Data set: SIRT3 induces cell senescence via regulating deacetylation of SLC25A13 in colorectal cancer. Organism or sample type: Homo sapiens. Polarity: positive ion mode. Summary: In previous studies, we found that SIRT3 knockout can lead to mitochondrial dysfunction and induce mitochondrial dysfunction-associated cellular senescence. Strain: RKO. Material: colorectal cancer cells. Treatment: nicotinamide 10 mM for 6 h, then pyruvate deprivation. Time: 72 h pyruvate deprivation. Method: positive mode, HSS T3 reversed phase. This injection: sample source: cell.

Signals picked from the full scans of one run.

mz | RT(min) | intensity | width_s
599.500 | 11.22 | 3.6e5 | 42
312.324 | 11.23 | 3.9e6 | 5
284.221 | 11.23 | 1.5e6 | 5
132.531 | 11.23 | 1.5e6 | 49
112.519 | 11.23 | 6.9e5 | 42
303.172 | 11.23 | 5.4e5 | 12
532.302 | 11.23 | 5.2e5 | 4
490.290 | 11.25 | 2.7e6 | 5
206.066 | 11.25 | 1.9e6 | 5
111.522 | 11.25 | 1.7e6 | 77
372.345 | 11.25 | 1.1e6 | 5
395.397 | 11.25 | 6.0e5 | 4
290.637 | 11.25 | 3.4e5 | 20
195.137 | 11.26 | 1.6e6 | 5
90.507 | 11.26 | 1.5e6 | 54
272.184 | 11.26 | 1.3e6 | 5
426.319 | 11.26 | 1.3e6 | 5
427.387 | 11.26 | 1.3e6 | 4
314.340 | 11.26 | 9.1e5 | 5
183.009 | 11.26 | 7.0e5 | 40
151.147 | 11.26 | 6.3e5 | 5
279.230 | 11.26 | 5.3e5 | 8
289.251 | 11.26 | 4.1e5 | 14
288.141 | 11.26 | 3.8e5 | 7
447.199 | 11.28 | 1.9e6 | 5
91.054 | 11.28 | 1.8e6 | 4
506.322 | 11.28 | 1.4e6 | 35
572.368 | 11.28 | 1.3e6 | 18
214.089 | 11.28 | 1.0e6 | 4
469.181 | 11.28 | 9.2e5 | 5
300.215 | 11.28 | 8.9e5 | 5
454.291 | 11.28 | 7.9e5 | 31
297.241 | 11.28 | 5.7e5 | 13
348.288 | 11.28 | 4.7e5 | 27
268.299 | 11.28 | 4.3e5 | 9
298.645 | 11.28 | 3.7e5 | 10
351.321 | 11.29 | 2.6e6 | 5
256.299 | 11.29 | 1.6e6 | 8
96.841 | 11.29 | 1.1e6 | 6
289.640 | 11.29 | 9.9e5 | 22
121.023 | 11.29 | 8.8e5 | 55
91.505 | 11.29 | 8.2e5 | 53
354.335 | 11.29 | 6.5e5 | 6
546.341 | 11.29 | 4.4e5 | 7
310.655 | 11.29 | 4.2e5 | 6
357.801 | 11.29 | 4.0e5 | 34
158.153 | 11.31 | 6.0e6 | 5
131.533 | 11.31 | 3.5e6 | 50
496.265 | 11.31 | 7.5e5 | 45
1043.697 | 11.31 | 5.3e5 | 11
427.173 | 11.31 | 3.4e5 | 5
159.080 | 11.33 | 1.2e6 | 5
240.195 | 11.33 | 1.2e6 | 5
355.061 | 11.33 | 6.9e5 | 4
310.153 | 11.33 | 6.3e5 | 20
363.181 | 11.33 | 6.2e5 | 20
361.331 | 11.33 | 4.1e5 | 4
284.293 | 11.33 | 4.0e5 | 6
288.639 | 11.34 | 4.5e6 | 8
426.356 | 11.34 | 2.9e6 | 5
342.371 | 11.34 | 1.1e6 | 4
284.330 | 11.34 | 1.1e6 | 6
482.323 | 11.34 | 9.4e5 | 7
215.223 | 11.34 | 7.6e5 | 6
560.309 | 11.34 | 7.4e5 | 10
340.356 | 11.34 | 7.3e5 | 4
165.982 | 11.34 | 4.1e5 | 49
316.809 | 11.34 | 3.7e5 | 17
762.524 | 11.34 | 3.6e5 | 57
429.439 | 11.36 | 6.9e5 | 6
357.017 | 11.36 | 4.8e5 | 4
415.318 | 11.36 | 4.8e5 | 16
359.014 | 11.36 | 4.3e5 | 4
309.153 | 11.36 | 4.2e5 | 9
549.312 | 11.36 | 4.1e5 | 10
394.240 | 11.36 | 3.4e5 | 7
498.317 | 11.37 | 2.9e6 | 6
270.314 | 11.37 | 1.3e6 | 6
408.321 | 11.37 | 9.7e5 | 16
263.578 | 11.37 | 6.4e5 | 5
453.186 | 11.39 | 3.3e6 | 6
133.064 | 11.39 | 3.2e6 | 5
371.325 | 11.39 | 2.3e6 | 6
657.175 | 11.39 | 1.5e6 | 11
408.291 | 11.39 | 1.4e6 | 5
113.017 | 11.39 | 1.1e6 | 73
476.262 | 11.39 | 1.0e6 | 5
516.306 | 11.39 | 7.9e5 | 6
258.205 | 11.39 | 7.6e5 | 5
652.220 | 11.39 | 6.7e5 | 6
332.175 | 11.39 | 6.1e5 | 10
219.137 | 11.39 | 4.9e5 | 4
469.160 | 11.39 | 4.9e5 | 4
414.356 | 11.39 | 4.4e5 | 4
282.314 | 11.39 | 3.8e5 | 7
281.246 | 11.39 | 3.4e5 | 26
448.230 | 11.40 | 1.6e6 | 5
316.307 | 11.40 | 7.9e5 | 23
277.178 | 11.40 | 7.0e5 | 4
211.542 | 11.40 | 4.3e5 | 32
242.210 | 11.40 | 4.0e5 | 6
361.272 | 11.40 | 3.8e5 | 39
635.194 | 11.40 | 3.7e5 | 12
125.090 | 11.40 | 3.5e5 | 43
540.364 | 11.42 | 5.4e5 | 5
178.990 | 11.42 | 3.8e5 | 47
396.249 | 11.42 | 3.6e5 | 6
143.980 | 11.42 | 3.5e5 | 65
163.990 | 11.42 | 3.5e5 | 9
254.210 | 11.43 | 4.1e6 | 5
426.259 | 11.43 | 3.7e6 | 5
466.328 | 11.43 | 2.8e6 | 20
415.209 | 11.43 | 2.8e6 | 6
524.369 | 11.43 | 1.8e6 | 8
460.267 | 11.43 | 1.4e6 | 4
437.191 | 11.43 | 1.2e6 | 4
276.192 | 11.43 | 1.2e6 | 4
453.315 | 11.43 | 9.9e5 | 17
128.089 | 11.43 | 8.9e5 | 42
402.392 | 11.43 | 8.5e5 | 4
237.184 | 11.43 | 8.2e5 | 6
473.466 | 11.43 | 7.7e5 | 4
265.267 | 11.43 | 7.2e5 | 13
285.241 | 11.43 | 5.6e5 | 4
369.350 | 11.43 | 5.6e5 | 52
155.992 | 11.43 | 5.1e5 | 21
432.236 | 11.43 | 4.4e5 | 4
195.993 | 11.43 | 4.0e5 | 45
113.060 | 11.43 | 3.7e5 | 13
282.909 | 11.43 | 3.6e5 | 17
274.182 | 11.43 | 3.4e5 | 16
440.408 | 11.45 | 4.4e6 | 4
211.208 | 11.45 | 1.2e6 | 28
768.548 | 11.45 | 1.2e6 | 28
100.058 | 11.45 | 9.0e5 | 24
502.324 | 11.45 | 4.1e5 | 17
336.324 | 11.45 | 3.9e5 | 41
329.268 | 11.45 | 3.7e5 | 23
288.267 | 11.46 | 1.2e6 | 5
362.270 | 11.46 | 5.5e5 | 5
757.552 | 11.46 | 4.5e5 | 18
510.353 | 11.48 | 4.5e6 | 25
314.340 | 11.48 | 2.4e6 | 5
374.361 | 11.48 | 1.6e6 | 5
172.169 | 11.48 | 1.1e6 | 5
365.190 | 11.48 | 5.2e5 | 5
490.288 | 11.49 | 3.1e6 | 5
528.306 | 11.49 | 1.6e6 | 29
181.014 | 11.49 | 1.4e6 | 56
211.168 | 11.49 | 6.8e5 | 5
268.652 | 11.49 | 5.2e5 | 8
812.604 | 11.49 | 3.4e5 | 6
330.244 | 11.51 | 1.3e6 | 23
466.423 | 11.51 | 1.1e6 | 4
385.340 | 11.51 | 1.0e6 | 4
467.331 | 11.51 | 7.9e5 | 21
546.318 | 11.51 | 5.9e5 | 5
209.153 | 11.51 | 4.9e5 | 8
156.120 | 11.52 | 5.8e6 | 42
98.984 | 11.52 | 5.1e6 | 3
501.278 | 11.52 | 2.9e6 | 4
269.246 | 11.52 | 1.6e6 | 5
248.139 | 11.52 | 6.8e5 | 14
251.236 | 11.52 | 6.0e5 | 6
359.256 | 11.52 | 5.4e5 | 4
164.143 | 11.52 | 4.6e5 | 37
224.709 | 11.52 | 4.3e5 | 10
410.048 | 11.52 | 3.6e5 | 10
545.172 | 11.54 | 2.2e6 | 4
360.360 | 11.54 | 1.7e6 | 3
227.211 | 11.54 | 6.8e5 | 4
529.309 | 11.54 | 5.2e5 | 19
632.382 | 11.54 | 4.6e5 | 3
728.516 | 11.54 | 4.4e5 | 20
336.276 | 11.54 | 4.4e5 | 12
490.457 | 11.54 | 4.2e5 | 10
478.291 | 11.54 | 4.0e5 | 23
767.536 | 11.54 | 3.9e5 | 9
550.384 | 11.55 | 5.0e6 | 22
265.251 | 11.55 | 4.9e6 | 6
182.984 | 11.55 | 4.5e6 | 11
245.732 | 11.55 | 2.4e6 | 14
250.999 | 11.55 | 2.4e6 | 5
140.010 | 11.55 | 2.0e6 | 5
247.138 | 11.55 | 1.6e6 | 9
448.243 | 11.55 | 1.4e6 | 3
252.996 | 11.55 | 1.3e6 | 5
223.987 | 11.55 | 1.3e6 | 31
428.371 | 11.55 | 1.2e6 | 3
226.625 | 11.55 | 1.0e6 | 6
188.000 | 11.55 | 9.7e5 | 10
247.241 | 11.55 | 7.2e5 | 11
420.762 | 11.55 | 6.4e5 | 19
532.336 | 11.55 | 6.3e5 | 16
174.991 | 11.55 | 6.3e5 | 4
283.262 | 11.55 | 5.0e5 | 14
421.108 | 11.55 | 4.8e5 | 40
141.958 | 11.55 | 4.2e5 | 20
354.930 | 11.55 | 3.6e5 | 50
224.011 | 11.55 | 3.4e5 | 16
